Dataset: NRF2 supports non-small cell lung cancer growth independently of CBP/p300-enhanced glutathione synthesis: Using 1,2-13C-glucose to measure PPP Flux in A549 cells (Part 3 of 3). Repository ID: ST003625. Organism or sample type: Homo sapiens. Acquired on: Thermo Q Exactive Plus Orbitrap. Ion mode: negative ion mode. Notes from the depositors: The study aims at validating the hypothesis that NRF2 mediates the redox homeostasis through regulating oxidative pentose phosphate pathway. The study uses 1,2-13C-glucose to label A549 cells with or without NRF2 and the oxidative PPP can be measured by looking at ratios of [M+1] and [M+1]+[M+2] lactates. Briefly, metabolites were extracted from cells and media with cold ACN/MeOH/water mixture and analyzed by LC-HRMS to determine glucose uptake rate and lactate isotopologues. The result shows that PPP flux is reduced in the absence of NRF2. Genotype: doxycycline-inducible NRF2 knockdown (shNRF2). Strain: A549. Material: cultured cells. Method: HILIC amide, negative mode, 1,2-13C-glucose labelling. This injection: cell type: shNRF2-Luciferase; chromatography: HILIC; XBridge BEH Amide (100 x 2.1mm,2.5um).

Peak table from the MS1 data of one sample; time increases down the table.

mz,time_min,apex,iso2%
423.032,5.02,4.7e5,-
421.026,5.02,3.7e5,-
286.918,5.02,3.2e5,-
196.894,5.02,3.3e6,-
186.992,5.02,2.7e6,-
198.955,5.02,1.4e6,-
154.965,5.02,1.0e6,-
385.002,5.02,8.8e5,-
355.038,5.02,6.9e5,-
287.025,5.02,5.1e5,-
184.985,5.03,3.5e6,-
155.001,5.03,3.0e6,-
224.971,5.03,7.7e5,-
284.911,5.03,4.3e5,-
262.076,5.03,3.0e5,-
186.964,5.03,3.9e5,-
90.046,5.03,3.7e5,-
125.899,5.03,3.1e5,-
133.064,5.04,3.9e5,-
261.073,5.04,1.8e6,-
610.114,5.04,5.8e5,24
304.553,5.04,3.5e5,-
205.035,5.04,3.4e5,-
61.017,5.05,4.6e6,-
127.000,5.05,3.7e6,-
119.016,5.05,8.7e5,-
194.905,5.05,6.9e5,-
105.037,5.05,4.1e5,-
91.030,5.05,1.1e6,-
112.011,5.05,3.0e5,-
113.035,5.05,9.9e5,-
184.001,5.05,3.0e5,-
287.922,5.06,3.9e5,-
243.895,5.06,3.7e5,-
123.901,5.06,7.5e5,-
171.910,5.06,3.2e5,-
132.029,5.07,2.0e6,13
135.029,5.07,1.3e6,-
137.027,5.07,7.0e5,-
324.084,5.07,4.3e5,-
